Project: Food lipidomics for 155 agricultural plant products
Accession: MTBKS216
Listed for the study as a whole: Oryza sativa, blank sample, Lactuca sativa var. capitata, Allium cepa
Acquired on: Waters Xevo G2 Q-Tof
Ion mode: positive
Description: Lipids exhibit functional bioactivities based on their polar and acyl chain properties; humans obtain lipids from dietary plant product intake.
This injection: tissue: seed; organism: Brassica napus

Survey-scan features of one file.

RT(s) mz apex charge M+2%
14 365.105 1.6e4 - -
14 615.168 1.1e4 - -
14 682.282 5.4e3 - -
14 503.247 4.0e3 - -
16 310.164 6.5e5 1 3
16 130.160 2.3e4 1 -
16 309.156 1.7e4 - -
16 409.109 1.5e4 1 -
16 476.226 1.1e4 - -
16 195.123 7.5e3 - -
16 458.217 7.4e3 1 -
16 496.241 6.7e3 1 -
16 151.098 5.2e3 - -
16 280.154 4.0e3 - -
16 333.169 3.9e3 - -
16 208.133 2.3e3 - -
16 171.149 2.3e3 - -
18 369.117 7.9e3 1 -
18 183.102 6.4e3 - -
18 268.105 4.2e3 - -
18 225.076 3.8e3 1 -
18 235.932 3.0e3 - -
18 207.069 2.5e3 - -
18 237.931 2.5e3 - -
18 193.144 2.2e3 - -
18 153.092 2.2e3 - -
19 172.134 1.1e4 1 -
19 146.061 7.4e3 1 -
19 251.183 4.3e3 - -
19 232.980 3.4e3 - -
19 155.109 3.1e3 - -
19 278.957 2.0e3 - -
20 190.050 6.2e3 1 86
20 207.160 3.5e3 - -
20 206.118 2.4e3 - -
21 265.201 8.0e3 1 -
21 250.107 3.3e3 - -
27 149.025 3.0e3 - -
27 223.096 2.5e3 - -
27 244.206 2.7e3 - -
28 223.098 2.3e3 - -
28 149.024 3.6e3 1 -
28 228.196 3.3e3 - -
28 177.055 9.6e3 1 -
32 144.983 1.0e4 - -
40 147.930 2.7e3 - -
41 415.211 2.2e4 1 6
41 432.237 1.1e4 1 -
41 473.260 2.9e3 - -
42 473.265 2.2e3 - -
46 190.958 2.0e3 - -
63 265.217 2.3e3 1 -
69 203.106 2.0e3 - -
76 200.201 2.4e4 1 -
78 267.171 4.0e3 - -
79 279.158 8.9e3 1 -
79 149.024 8.5e3 - -
79 205.087 4.4e3 - -
79 279.160 8.9e3 1 -
86 277.216 2.1e3 1 -
87 188.959 2.3e3 - -
93 170.129 2.6e3 - -
100 521.350 2.6e3 - -
100 520.339 8.2e3 - -
102 190.958 2.5e3 - -
103 538.349 2.2e3 - -
104 188.959 2.2e3 1 -
104 261.244 2.1e3 - -
105 261.241 2.5e3 - -
107 147.933 2.8e3 - -
110 487.295 2.2e3 - -
111 504.323 1.6e4 1 9
114 188.959 2.4e3 - -
114 496.334 2.2e3 - -
120 522.355 1.2e4 1 4
123 275.258 2.2e3 - -
125 188.959 2.1e3 - -
126 443.352 3.8e3 - -
130 624.434 3.1e3 - -
130 604.339 2.1e3 - -
130 566.380 5.6e5 1 7
130 588.362 9.7e3 1 -
130 1132.753 3.1e3 - -
131 383.314 2.1e3 1 -
132 512.337 2.1e3 - -
134 149.931 2.6e3 - -
145 256.263 5.2e3 1 -
153 282.279 5.3e3 1 -
154 443.384 2.8e3 - -
165 391.283 2.1e3 - -
166 188.959 2.2e3 - -
166 228.196 9.9e3 1 -
168 384.347 2.1e3 - -
169 188.957 2.1e3 - -
169 171.150 2.1e3 - -
170 391.283 2.6e3 - -
171 188.958 2.3e3 - -
171 384.345 2.2e3 - -
172 190.958 2.1e3 - -
175 244.191 2.7e3 - -
175 228.196 9.4e3 - -
176 284.294 5.7e3 1 -
179 796.542 3.1e3 1 -
183 413.339 2.5e4 1 4
186 149.932 2.3e3 - -
189 149.930 2.4e3 - -
191 799.566 4.2e3 1 -
191 413.264 6.1e3 1 -
192 391.283 1.2e5 1 5
192 149.024 1.1e4 1 -
192 279.159 6.8e3 - -
192 167.035 3.8e3 1 -
192 429.239 2.3e3 1 -
192 188.959 2.2e3 - -
193 798.567 9.3e3 - -
193 578.440 5.1e3 1 -
193 583.393 3.8e3 1 -
193 449.334 3.4e3 - -
193 381.347 2.1e3 - -
194 149.932 2.2e3 - -
194 425.379 7.7e3 - -
194 443.390 3.0e3 1 -
195 371.314 9.1e3 1 -
196 337.309 3.6e4 1 -
196 354.335 1.2e4 1 -
196 372.323 3.0e3 - -
200 405.292 2.1e3 1 -
200 405.300 2.3e3 1 -
201 926.583 2.2e3 1 -
201 580.455 1.1e4 1 -
201 585.412 6.9e3 1 8
202 750.504 7.2e3 - -
202 800.577 5.1e3 1 -
205 147.932 2.8e3 - -
206 338.341 6.3e4 1 -
210 594.471 2.1e4 - -
210 599.427 7.2e3 1 -
210 398.385 3.1e3 - -
212 419.314 5.5e4 1 -
213 752.518 1.1e4 1 -
213 441.296 2.7e3 - -
213 477.366 2.2e3 1 -
215 416.370 2.8e3 - -
218 778.534 2.4e4 1 -
218 399.345 1.4e4 1 -
219 850.540 3.0e4 - -
219 833.515 7.5e3 - -
221 433.331 5.0e3 - -
222 876.558 2.0e4 1 -
224 728.526 4.6e3 1 -
226 754.538 2.2e4 1 10
228 957.633 2.0e3 - -
229 780.554 2.3e5 1 15
229 852.560 4.9e4 1 14
229 835.533 1.5e4 1 14
229 575.505 4.6e3 1 -
231 857.517 5.9e3 - -
231 429.374 4.1e3 - -
231 742.547 2.2e3 - -
232 648.520 3.8e3 - -
232 742.536 2.4e3 - -
233 878.576 1.8e4 1 19
233 861.546 3.5e3 1 -
233 731.544 2.7e3 - -
234 427.378 3.5e4 1 -
234 444.404 1.3e4 1 -
234 485.427 4.1e3 - -
236 764.543 1.2e4 - -
236 447.347 2.9e3 - -
239 756.553 7.7e4 1 13
239 963.603 2.0e3 - -
240 958.642 3.3e3 1 -
242 782.568 5.3e5 1 15
242 804.548 6.2e3 1 -
242 840.624 6.2e3 1 -
242 837.553 3.2e3 - -
243 854.575 1.2e4 1 17
245 714.506 9.7e3 1 3
247 740.521 5.6e4 1 -
247 732.552 1.8e4 1 -
247 880.591 6.5e3 1 -
247 650.534 5.5e3 1 17
247 704.520 4.2e3 - -
247 770.561 3.2e3 - -
247 762.509 2.1e3 - -
248 602.477 1.0e4 1 -
248 770.572 3.3e3 - -
250 766.558 7.3e3 1 -
250 392.288 2.9e3 1 -
250 809.586 2.5e3 - -
251 730.537 6.4e3 - -
252 758.567 2.3e5 1 13
252 780.547 5.5e3 1 -
254 416.364 1.9e4 - -
254 415.357 2.5e3 - -
256 787.589 1.5e4 - -
257 784.583 8.1e5 1 15
257 806.565 9.6e3 1 17
257 842.638 8.9e3 1 -
258 716.521 3.6e4 1 9
263 742.536 5.0e4 1 -
263 509.503 5.0e3 - -
263 764.522 5.0e3 1 -
264 810.599 2.6e4 1 15
264 772.580 4.1e3 1 -
264 604.494 3.2e3 - -
264 413.380 3.0e3 - -
267 630.507 7.2e3 1 10
269 760.583 1.8e5 1 14
269 430.379 1.2e4 1 6
269 429.372 7.1e3 - -
269 678.564 3.2e3 1 24
269 783.570 2.6e3 - -
270 768.548 3.1e3 1 -
271 798.596 7.4e3 1 19
273 786.599 5.3e5 1 15
273 808.580 8.3e3 1 -
273 844.652 5.7e3 1 -
274 718.537 1.1e4 1 -
276 171.149 2.1e3 - -
278 606.510 4.9e3 - -
279 744.554 1.4e4 1 8
280 812.616 6.3e4 1 14
283 632.524 3.0e4 - -
285 637.481 3.0e3 - -
286 633.528 1.2e4 1 7
286 770.569 7.7e3 1 -
288 800.617 3.5e3 1 17
290 537.534 6.7e4 1 -
290 838.630 2.4e4 1 19
290 595.587 6.9e3 1 -
295 706.596 7.5e3 - -
295 788.614 1.7e4 1 12
296 608.525 1.3e4 1 -
296 796.589 3.3e3 1 -
297 147.930 2.1e3 - -
298 814.630 4.2e4 1 16
298 707.599 4.1e3 1 -
300 842.666 7.9e3 1 14
300 655.468 3.4e3 - -
300 648.551 2.9e3 1 -
301 634.539 7.4e4 1 12
301 675.563 2.9e3 - -
302 675.572 2.5e3 - -
303 639.494 7.9e3 1 7
303 617.512 3.7e3 - -
303 392.287 2.6e3 1 -
303 772.585 2.2e3 1 -
304 599.503 3.5e3 1 12
305 617.507 3.3e3 1 -
306 840.644 4.4e4 1 13
307 171.145 2.3e3 - -
308 659.572 2.0e3 - -
309 660.546 2.2e3 - -
309 658.572 2.0e3 - -
312 660.555 2.6e3 - -
313 663.451 3.0e4 1 12
313 680.477 2.9e4 1 -
313 798.598 7.3e3 1 -
313 721.504 6.7e3 - -
314 615.496 3.9e3 1 -
315 610.539 2.2e4 1 8
316 147.931 2.8e3 - -
319 565.564 5.9e4 1 9
319 624.618 2.6e3 - -
319 575.504 2.4e3 - -
320 636.554 9.4e4 1 -
320 642.509 4.5e3 - -
320 392.284 2.1e3 - -
321 657.485 3.5e3 1 -
323 654.598 4.2e3 - -
323 638.562 1.1e4 1 -
323 678.589 2.8e3 - -
323 619.528 2.4e3 1 -
324 641.510 9.2e3 - -
324 601.516 8.7e3 1 8
325 676.548 3.8e3 - -
326 842.659 1.8e4 1 -
328 580.543 8.6e3 1 11
329 662.569 2.7e4 1 12
330 667.522 3.6e3 1 -
331 800.615 2.2e3 1 -
334 617.511 2.6e3 - -
335 612.555 1.7e4 1 12
337 688.589 2.6e3 1 -
337 668.617 2.1e3 - -
339 686.607 4.0e3 1 -
339 577.520 3.7e3 1 -
339 784.662 2.3e3 - -
340 643.525 8.6e3 1 10
340 652.586 2.7e3 1 -
341 638.570 8.0e4 1 12
341 659.503 2.9e3 - -
341 652.574 3.6e3 1 -
344 679.585 4.4e3 - -
344 603.533 1.1e4 1 8
344 678.566 5.1e3 - -
344 679.594 4.8e3 1 -
348 664.586 5.7e4 1 12
348 926.738 2.8e3 - -
348 685.516 2.7e3 - -
349 594.599 5.6e3 - -
349 590.547 2.0e3 - -
351 669.541 6.2e3 - -
352 629.551 3.6e3 - -
353 682.633 7.0e3 1 11
353 705.613 3.4e3 1 -
353 670.545 2.6e3 1 -
354 929.763 2.0e3 - -
354 704.594 3.0e3 - -
356 928.758 2.7e3 - -
357 420.319 2.3e3 - -
358 690.602 6.4e4 1 14
358 711.532 2.9e3 1 23
358 696.570 2.9e3 1 -
358 704.614 2.5e3 - -
359 695.557 7.5e3 - -
359 902.739 2.7e3 1 -
361 696.560 3.8e3 - -
362 392.283 2.3e3 - -
362 731.629 3.0e3 - -
362 655.567 2.3e3 1 -
363 673.575 2.4e3 1 -
365 517.295 1.0e4 1 104
366 640.586 6.0e3 1 -
366 680.587 4.0e3 1 12
366 758.222 2.9e3 1 48
367 680.605 3.0e3 - -
367 908.736 2.0e3 - -
368 666.602 5.2e4 1 12
368 671.557 6.6e3 1 -
370 714.634 3.3e3 1 -
370 392.288 2.3e3 - -
371 427.378 2.1e3 - -
371 856.704 3.0e3 - -
373 631.565 5.0e3 1 10
373 740.653 5.1e3 1 -
373 707.621 3.3e3 - -
374 930.774 2.8e3 - -
376 954.776 3.0e3 1 -
377 692.617 9.3e4 1 14
377 697.572 9.8e3 - -
377 706.630 3.8e3 - -
377 982.807 3.8e3 1 39
377 713.546 3.2e3 - -
377 906.720 2.6e3 - -
379 698.577 5.0e3 1 -
379 904.763 3.3e3 - -
379 668.651 2.2e3 1 -
381 706.639 2.4e3 - -
381 733.643 4.6e3 1 -
382 657.580 5.6e3 1 9
383 884.730 3.1e3 1 -
383 956.783 2.1e3 - -
384 832.699 6.2e3 1 21
386 732.619 2.8e3 - -
386 910.746 5.1e3 1 36
386 906.775 3.8e3 - -
386 732.595 2.2e3 - -
386 906.766 4.1e3 1 12
386 392.286 2.5e3 - -
387 956.796 2.2e3 - -
387 399.348 2.1e3 - -
388 149.931 2.7e3 - -
388 170.129 3.8e3 - -
388 726.638 2.4e3 - -
389 718.630 2.4e3 - -
389 984.818 3.9e3 1 38
389 985.798 2.1e3 - -
389 882.713 2.1e3 1 -
390 427.375 2.4e3 - -
390 957.791 2.3e3 - -
390 392.285 2.9e3 1 -
390 858.708 4.4e3 - -
391 956.790 3.9e3 - -
392 670.612 2.2e3 - -
392 933.797 2.2e3 - -
394 708.616 4.2e3 - -
395 986.832 2.1e3 - -
395 908.733 9.5e3 1 24
397 699.585 9.1e3 1 14
397 668.612 3.8e3 1 -
397 694.631 8.8e4 1 14
397 832.241 2.9e3 - -
398 708.645 2.6e3 - -
400 886.745 5.6e3 1 26
401 735.656 3.7e3 - -
401 982.805 8.4e3 1 -
401 659.596 7.2e3 1 -
402 1060.907 2.6e3 1 36
402 736.665 2.6e3 - -
403 735.644 4.2e3 - -
404 912.761 4.9e3 1 30
404 932.789 4.6e3 1 -
404 734.626 3.9e3 - -
406 960.816 2.6e3 - -
407 986.827 4.3e3 - -
408 720.647 4.9e3 - -
408 985.819 5.8e3 - -
408 958.804 5.8e3 1 -
